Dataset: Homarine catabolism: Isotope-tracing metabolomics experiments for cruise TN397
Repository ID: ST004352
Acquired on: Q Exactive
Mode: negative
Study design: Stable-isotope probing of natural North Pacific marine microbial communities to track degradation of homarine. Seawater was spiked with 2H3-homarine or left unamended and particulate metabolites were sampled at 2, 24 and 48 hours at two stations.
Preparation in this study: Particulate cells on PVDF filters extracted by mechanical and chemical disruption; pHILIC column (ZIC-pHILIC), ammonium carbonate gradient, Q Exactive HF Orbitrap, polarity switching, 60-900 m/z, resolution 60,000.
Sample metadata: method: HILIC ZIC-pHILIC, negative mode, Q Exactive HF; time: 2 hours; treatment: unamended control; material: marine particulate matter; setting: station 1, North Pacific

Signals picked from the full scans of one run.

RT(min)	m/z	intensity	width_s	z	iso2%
20.63	232.0840	8.6e4	13	-	-
20.63	108.0444	7.8e4	26	-	-
20.63	168.0771	7.4e4	45	-	-
20.63	203.0570	7.3e4	35	-	-
20.63	229.0842	5.8e4	17	-	-
20.63	182.0565	5.8e4	32	-	-
20.63	192.0773	5.6e4	6	-	-
20.63	218.1046	5.2e4	11	-	-
20.65	201.0777	2.1e5	5	-	-
20.65	207.0883	7.9e4	64	-	-
20.65	213.0885	6.9e4	25	-	-
20.65	110.0368	5.0e4	11	-	-
20.65	124.0395	5.0e4	8	-	-
20.66	132.9833	5.7e5	9	-	-
20.66	230.1047	7.6e4	31	-	-
20.66	143.0453	5.8e4	9	-	-
20.68	158.0157	5.0e4	17	-	-
20.69	61.0011	4.9e5	20	-	-
20.69	214.0792	7.4e4	16	-	-
20.71	98.9657	5.8e5	4	-	-
20.71	91.0389	6.5e4	12	-	-
20.71	93.0002	5.3e4	45	-	-
20.72	117.0195	1.4e5	13	-	-
20.72	167.0567	8.8e4	41	-	-
20.72	217.0726	7.6e4	18	-	-
20.72	196.0624	7.6e4	21	-	-
20.72	80.0242	7.5e4	95	-	-
20.72	83.0320	6.1e4	10	-	-
20.72	126.0663	4.9e4	11	-	-
20.74	109.0032	5.1e4	10	-	-
20.74	77.0133	4.6e4	15	-	-
20.75	69.0163	7.2e4	14	-	-
20.75	61.0047	6.0e4	6	-	-
20.75	125.0538	5.0e4	5	-	-
20.77	98.9657	6.1e5	4	-	-
20.77	157.0113	7.2e4	56	-	-
20.77	249.9703	5.3e4	16	-	-
20.77	215.0095	5.2e4	12	-	-
20.80	122.0543	4.8e4	6	-	-
20.81	61.0104	5.2e4	5	-	-
20.83	164.0570	5.8e4	30	-	-
20.85	121.0590	6.9e4	5	-	-
20.86	98.9657	6.1e5	11	-	-
20.86	171.1383	5.0e4	15	-	-
20.88	132.9833	5.6e5	12	-	-
20.88	96.0273	6.3e4	8	-	-
20.88	156.9423	5.3e4	60	-	-
20.89	61.0359	1.4e5	17	-	-
20.89	91.0389	6.7e4	30	-	-
20.89	93.0193	5.9e4	6	-	-
20.91	111.0553	5.5e5	217	-	-
20.91	98.0236	5.0e5	71	-	-
20.91	171.0669	4.9e5	54	-	-
20.91	84.0079	2.2e5	147	-	-
20.91	92.0324	1.6e5	45	-	-
20.91	61.0087	1.4e5	47	-	-
20.91	61.0270	1.0e5	21	-	-
20.91	112.0029	8.2e4	4	-	-
20.91	135.0384	8.2e4	59	-	-
20.91	123.0383	8.1e4	118	-	-
20.91	122.0237	7.8e4	28	-	-
20.91	89.9797	7.2e4	43	-	-
20.91	181.0725	7.1e4	28	-	-
20.91	124.0142	6.5e4	36	-	-
20.91	100.9982	5.0e4	10	-	-
20.91	167.0455	4.8e4	7	-	-
20.92	146.0715	2.2e5	144	-	-
20.92	134.0714	1.9e5	21	-	-
20.92	156.0407	7.8e4	8	-	-
20.92	188.0936	5.8e4	9	-	-
20.94	214.0808	9.5e4	31	-	-
20.97	117.0197	1.5e5	15	-	-
20.97	69.0163	8.8e4	19	-	-
20.97	92.0130	7.8e4	31	-	-
20.97	192.0774	7.7e4	10	-	-
20.97	164.0652	7.3e4	45	-	-
20.97	99.0553	7.0e4	33	-	-
20.97	226.0733	6.5e4	6	-	-
20.97	229.0843	6.4e4	17	-	-
20.97	194.0565	6.2e4	13	-	-
20.97	170.0465	5.9e4	51	-	-
20.97	219.0883	5.4e4	21	-	-
20.97	163.0505	5.1e4	6	-	-
20.97	149.0823	5.0e4	18	-	-
20.97	131.0433	4.7e4	10	-	-
20.98	124.0506	6.3e5	95	-	-
20.98	133.0397	2.6e5	34	-	-
20.98	202.0730	2.0e5	41	-	-
20.98	91.0210	1.9e5	49	-	-
20.98	110.0430	1.9e5	19	-	-
20.98	149.0541	1.0e5	26	-	-
20.98	165.0408	9.9e4	8	-	-
20.98	119.0353	9.0e4	34	-	-
20.98	93.0276	7.8e4	18	-	-
20.98	190.0617	7.0e4	52	-	-
20.98	93.0195	6.2e4	43	-	-
20.98	211.0735	6.1e4	6	-	-
20.98	182.0465	5.6e4	28	-	-
20.98	198.0224	5.4e4	6	-	-
21.00	147.0303	1.3e5	28	-	-
21.01	124.0392	6.1e4	24	-	-
21.01	283.2644	5.9e4	7	-	-
21.01	208.9495	5.1e4	18	-	-
21.03	146.0463	6.4e4	9	-	-
21.03	255.1001	5.9e4	15	-	-
21.03	109.0032	5.7e4	5	-	-
21.03	136.0143	5.1e4	17	-	-
21.05	100.0393	2.0e5	228	-	-
21.05	165.0774	1.4e5	14	-	-
21.05	122.0713	6.8e4	50	-	-
21.05	126.0186	6.8e4	54	-	-
21.05	144.0194	6.5e4	29	-	-
21.05	139.0616	5.4e4	21	-	-
21.06	101.0345	1.4e5	17	-	-
21.06	103.0290	5.3e4	15	-	-
21.06	121.0033	5.0e4	8	-	-
21.11	241.0844	6.5e4	28	-	-
21.14	96.0080	2.4e5	148	-	-
21.14	158.0716	8.4e4	21	-	-
21.14	220.0837	5.2e4	26	-	-
21.14	218.0680	5.1e4	31	-	-
21.15	124.0506	5.3e5	18	-	-
21.15	121.0397	4.7e5	15	-	-
21.15	117.0197	1.5e5	27	-	-
21.15	107.0369	9.9e4	12	-	-
21.17	99.0076	6.5e4	24	-	-
21.17	178.0727	5.9e4	19	-	-
21.18	192.0772	5.2e4	13	-	-
21.20	132.9833	5.7e5	26	-	-
21.21	61.0268	9.9e4	25	-	-
21.21	249.9703	6.4e4	35	-	-
21.21	88.9869	5.7e4	27	-	-
21.21	114.0550	5.4e4	30	-	-
21.23	61.0359	1.5e5	13	-	-
21.25	168.0772	7.3e4	44	-	-
21.25	222.9296	6.2e4	45	-	-
21.25	163.0505	5.0e4	8	-	-
21.25	215.0936	4.9e4	35	-	-
21.25	119.0479	4.7e4	9	-	-
21.28	208.9496	5.6e4	11	-	-
21.29	61.0022	2.5e5	9	-	-
21.29	146.0463	6.0e4	22	-	-
21.29	158.0545	5.6e4	4	-	-
21.29	83.0320	5.3e4	6	-	-
21.31	172.0622	2.0e5	14	-	-
21.31	162.0778	1.1e5	10	-	-
21.32	130.0400	5.6e5	19	-	-
21.32	173.0462	2.2e5	41	-	-
21.32	95.0603	1.1e5	30	-	-
21.32	176.0572	9.3e4	6	-	-
21.32	182.0565	7.1e4	9	-	-
21.32	219.0884	6.8e4	13	-	-
21.32	136.0142	6.2e4	13	-	-
21.32	153.0661	5.8e4	23	-	-
21.32	188.0936	5.8e4	20	-	-
21.32	139.0140	5.8e4	5	-	-
21.32	218.1046	5.6e4	14	-	-
21.32	243.0999	5.0e4	28	-	-
21.32	149.0824	4.9e4	7	-	-
21.34	68.0242	6.8e4	32	-	-
21.34	124.0590	5.1e4	29	-	-
21.35	283.2646	5.9e4	11	-	-
21.37	211.0735	5.1e4	32	-	-
21.38	61.0364	9.6e4	21	-	-
21.38	113.0233	4.6e4	12	-	-
21.40	61.0087	1.4e5	11	-	-
21.42	110.0349	6.1e5	11	-	-
21.42	226.0734	6.0e4	28	-	-
21.42	124.0394	5.2e4	25	-	-
21.43	151.0504	1.4e5	32	-	-
21.43	159.0304	1.1e5	15	-	-
21.43	123.0383	9.9e4	19	-	-
21.43	121.0590	8.1e4	26	-	-
21.43	144.0195	8.0e4	22	-	-
21.43	153.0661	6.9e4	22	-	-
21.43	83.0320	5.7e4	19	-	-
21.43	131.0433	4.7e4	11	-	-
21.43	143.0704	4.6e4	10	-	-
21.45	98.9657	5.7e5	28	-	-
21.45	76.9902	4.3e5	149	-	-
21.45	115.0057	8.3e4	86	-	-
21.46	132.9833	5.9e5	57	-	-
21.46	229.0843	5.6e4	17	-	-
21.48	61.0271	1.1e5	17	-	-
21.48	96.0317	6.7e4	35	-	-
21.48	164.0571	5.8e4	49	-	-
21.48	163.0506	4.7e4	8	-	-
21.49	69.0163	8.7e4	7	-	-
21.49	228.0697	5.9e4	42	-	-
21.49	124.0583	5.8e4	7	-	-
21.49	119.0478	5.5e4	12	-	-
21.49	178.0728	5.0e4	17	-	-
21.49	124.0142	4.7e4	8	-	-
21.54	120.0556	6.1e5	5	-	-
21.54	241.0843	4.9e4	8	-	-
21.59	88.0393	5.9e4	46	-	-
21.59	219.0883	5.5e4	20	-	-
21.60	117.0197	1.8e5	4	-	-
21.60	107.0369	1.1e5	9	-	-
21.60	214.0794	9.7e4	14	-	-
21.60	213.0885	6.8e4	34	-	-
21.62	199.0734	5.9e4	31	-	-
21.62	207.9528	5.7e4	10	-	-
21.63	133.0591	1.3e5	19	-	-
21.65	61.0174	5.0e5	7	-	-
21.65	115.0291	1.3e5	12	-	-
21.65	61.0270	1.1e5	20	-	-
21.68	283.2644	5.4e4	16	-	-
21.69	97.0396	5.5e5	34	-	-
21.69	147.0303	1.2e5	7	-	-
21.69	229.0843	6.2e4	7	-	-
21.69	124.0586	5.8e4	14	-	-
21.71	61.0019	3.6e5	6	-	-
21.71	96.9589	2.8e5	36	-	-
21.72	151.0697	5.5e4	7	-	-
21.72	208.9495	5.3e4	41	-	-
21.74	163.0506	6.5e4	21	-	-
21.74	119.0433	6.3e4	11	-	-
21.74	103.0290	5.7e4	50	-	-
21.74	180.0408	4.8e4	11	-	-
21.76	174.0415	5.5e4	8	-	-
21.82	124.0142	4.7e4	12	-	-
21.85	98.0236	5.4e5	15	-	-
21.85	112.0393	1.4e5	44	-	-
21.85	93.0196	9.3e4	12	-	-
21.85	177.0411	8.4e4	48	-	-
21.86	104.0243	2.1e5	45	-	-
21.86	126.0299	1.4e5	63	-	-
21.86	119.0604	1.3e5	6	-	-
21.86	232.0838	6.2e4	36	-	-
21.86	167.0455	5.1e4	6	-	-
21.86	143.0452	4.6e4	9	-	-
21.88	150.0664	6.0e5	211	-	-
21.88	121.0397	5.5e5	98	-	-
21.88	159.0668	5.1e5	37	-	-
21.88	175.0619	4.7e5	24	-	-
21.88	149.0460	4.2e5	54	-	-
21.88	147.0667	4.0e5	215	-	-
21.88	138.0663	3.7e5	70	-	-
21.88	189.0777	3.5e5	55	1	-
21.88	119.0240	3.4e5	30	-	-
21.88	161.0461	3.3e5	37	-	-
21.88	160.0508	3.2e5	54	-	-
21.88	177.0775	3.1e5	23	-	-
21.88	166.0614	2.8e5	24	-	-
21.88	76.0028	2.8e5	38	-	-
21.88	164.0458	2.6e5	28	-	-
21.88	133.0397	2.6e5	86	-	-
21.88	98.0348	2.6e5	14	-	-
21.88	146.0351	2.4e5	29	-	-
21.88	173.0826	2.1e5	15	-	-
21.88	108.0556	2.0e5	13	-	-
21.88	117.0197	2.0e5	8	-	-
21.88	198.0781	2.0e5	25	-	-
21.88	61.0016	1.9e5	4	-	-
21.88	174.0666	1.6e5	15	-	-
21.88	101.0233	1.5e5	66	-	-
21.88	178.0616	1.5e5	18	-	-
21.88	135.0667	1.4e5	53	-	-
21.88	100.0029	1.4e5	24	-	-
21.88	154.0613	1.4e5	14	-	-
21.88	61.0359	1.2e5	18	-	-
21.88	185.0827	1.1e5	15	-	-
21.88	174.0778	1.1e5	16	-	-
21.88	210.0782	1.0e5	19	-	-
21.88	218.0680	9.0e4	26	-	-
21.88	118.0036	8.6e4	10	-	-
21.88	176.0823	8.5e4	7	-	-
21.88	225.0891	7.6e4	67	-	-
21.88	164.0570	5.7e4	16	-	-
21.88	180.0407	5.7e4	18	-	-
21.88	226.0733	5.5e4	46	-	-
21.88	139.0140	5.2e4	13	-	-
21.88	164.9386	5.0e4	35	-	-
21.88	215.0937	4.8e4	18	-	-
21.89	157.0512	5.4e5	37	1	-
21.89	99.0189	4.9e5	142	-	-
21.89	156.0559	1.3e5	6	-	-
21.89	228.0889	1.1e5	31	-	-
21.89	203.0934	1.0e5	33	-	-
21.89	211.0735	9.3e4	35	-	-
21.89	181.0725	8.0e4	15	-	-
21.89	68.0242	7.6e4	52	-	-
21.89	112.0505	6.6e4	44	-	-
21.89	229.0843	5.9e4	13	-	-
21.89	237.0892	5.3e4	9	-	-
21.92	61.0271	1.1e5	30	-	-
21.92	214.0805	8.5e4	44	-	-
21.92	220.0837	6.8e4	31	-	-
21.92	153.0661	6.6e4	17	-	-
21.92	149.0824	4.8e4	8	-	-
21.94	150.9585	6.5e4	63	-	-
21.96	160.0621	1.5e5	38	-	-
21.96	97.0032	1.2e5	14	-	-
21.96	125.0710	9.9e4	15	-	-
21.96	108.0444	8.3e4	71	-	-
21.96	136.0142	8.1e4	46	-	-
21.96	141.0660	8.0e4	19	-	-
21.96	83.0320	6.6e4	17	-	-
21.96	194.0565	6.5e4	8	-	-
21.96	124.0543	4.9e4	8	-	-
21.97	117.0199	2.1e5	7	-	-
21.97	210.0591	1.3e5	30	-	-
21.97	142.0401	1.2e5	38	-	-
21.97	122.0237	6.9e4	40	-	-
21.97	227.0574	5.6e4	6	-	-
21.97	218.1043	5.6e4	6	-	-
21.99	61.0174	3.6e5	14	-	-
21.99	96.0556	2.4e5	119	-	-
21.99	188.0936	5.1e4	10	-	-
22.00	135.0554	2.4e5	23	-	-
22.00	101.0345	1.4e5	26	-	-
22.00	115.0502	8.5e4	93	-	-
22.00	168.0408	8.4e4	11	-	-
22.00	156.0406	8.3e4	30	-	-
22.00	230.1046	7.3e4	38	-	-
22.00	153.0297	7.2e4	64	-	-
22.00	178.0728	7.0e4	8	-	-
22.00	126.0186	6.9e4	10	-	-
22.00	241.0843	5.8e4	16	-	-
22.00	124.0586	4.7e4	6	-	-
22.02	243.1000	5.7e4	16	-	-
22.02	99.0076	4.9e4	11	-	-
22.02	283.2646	4.7e4	15	-	-
22.03	249.9703	5.3e4	26	-	-
22.05	146.0463	6.6e4	26	-	-
22.05	61.0430	6.3e4	13	-	-
22.05	109.9409	5.5e4	33	-	-
22.05	189.0414	5.3e4	7	-	-
22.06	158.0352	9.7e4	18	-	-
22.06	77.0133	7.1e4	8	-	-
22.08	67.0289	3.3e5	218	-	-
22.08	66.0166	8.5e4	121	-	-
22.09	61.0087	1.9e5	34	-	-
22.11	211.9119	7.7e4	6	-	-
22.11	113.0233	5.3e4	38	-	-
22.11	199.0734	4.9e4	18	-	-
22.11	123.0666	4.7e4	12	-	-
22.13	135.0190	1.2e5	36	-	-
22.13	164.0652	7.5e4	34	-	-
22.13	93.0002	5.9e4	36	-	-
22.14	226.9068	4.6e4	6	-	-
22.16	114.0550	6.1e4	30	-	-
22.16	255.1000	6.1e4	19	-	-
22.17	93.0083	6.2e5	11	-	-
22.17	167.0567	7.1e4	39	-	-
22.17	144.0195	6.3e4	19	-	-
22.17	178.0728	5.4e4	21	-	-
22.17	170.0465	5.2e4	21	-	-
22.17	105.0321	5.1e4	8	-	-
22.17	80.0004	5.0e4	8	-	-
22.17	134.0543	4.8e4	14	-	-
22.19	164.9387	5.1e4	17	-	-
22.20	208.9496	5.7e4	13	-	-
22.20	117.0030	4.8e4	19	-	-
22.22	124.0142	7.1e4	10	-	-
22.22	127.0139	6.7e4	27	-	-
22.22	181.0725	6.3e4	19	-	-
22.22	206.0680	6.3e4	13	-	-
22.22	229.0842	6.1e4	18	-	-
22.22	143.0453	6.0e4	23	-	-
22.22	139.0140	5.1e4	15	-	-
22.22	172.0702	5.0e4	5	-	-
22.23	135.0302	1.8e5	30	-	-
22.23	151.0616	1.4e5	10	-	-
22.23	117.0197	1.3e5	11	-	-
22.23	176.0459	1.1e5	45	-	-
22.23	153.0297	9.4e4	31	-	-
22.23	162.0301	8.0e4	19	-	-
22.23	61.0271	7.3e4	10	-	-
22.23	146.0462	5.3e4	28	-	-
22.25	150.0300	2.0e5	13	-	-
22.25	79.0290	1.7e5	39	-	-
22.25	179.0568	1.7e5	40	-	-
22.25	205.0727	1.4e5	7	-	-
22.25	80.0242	1.1e5	8	-	-
22.25	142.0613	7.5e4	9	-	-
22.25	96.0273	6.9e4	8	-	-
22.25	83.0320	5.5e4	14	-	-
22.25	93.0195	5.4e4	11	-	-
22.26	120.0193	2.1e5	113	-	-
22.26	176.0651	5.5e4	5	-	-
22.26	125.0539	4.8e4	6	-	-
22.28	61.0087	2.0e5	5	-	-
22.28	112.0141	8.7e4	83	-	-
22.28	283.2647	5.1e4	13	-	-
22.29	61.1154	2.4e5	11	-	-
22.29	222.9296	5.6e4	7	-	-
22.31	108.0273	4.7e4	17	-	-
22.33	61.0007	5.4e5	36	-	-
22.33	119.0434	5.0e4	29	-	-
22.36	187.0620	2.6e5	21	-	-
22.36	117.0194	1.6e5	5	-	-
22.36	193.0726	1.4e5	78	-	-
22.36	137.9396	1.0e5	66	-	-
22.36	167.0568	9.6e4	8	-	-
22.36	225.0892	7.2e4	45	-	-
22.36	107.0605	5.0e4	14	-	-
22.36	82.0480	4.8e4	13	-	-
22.36	153.0409	4.7e4	13	-	-
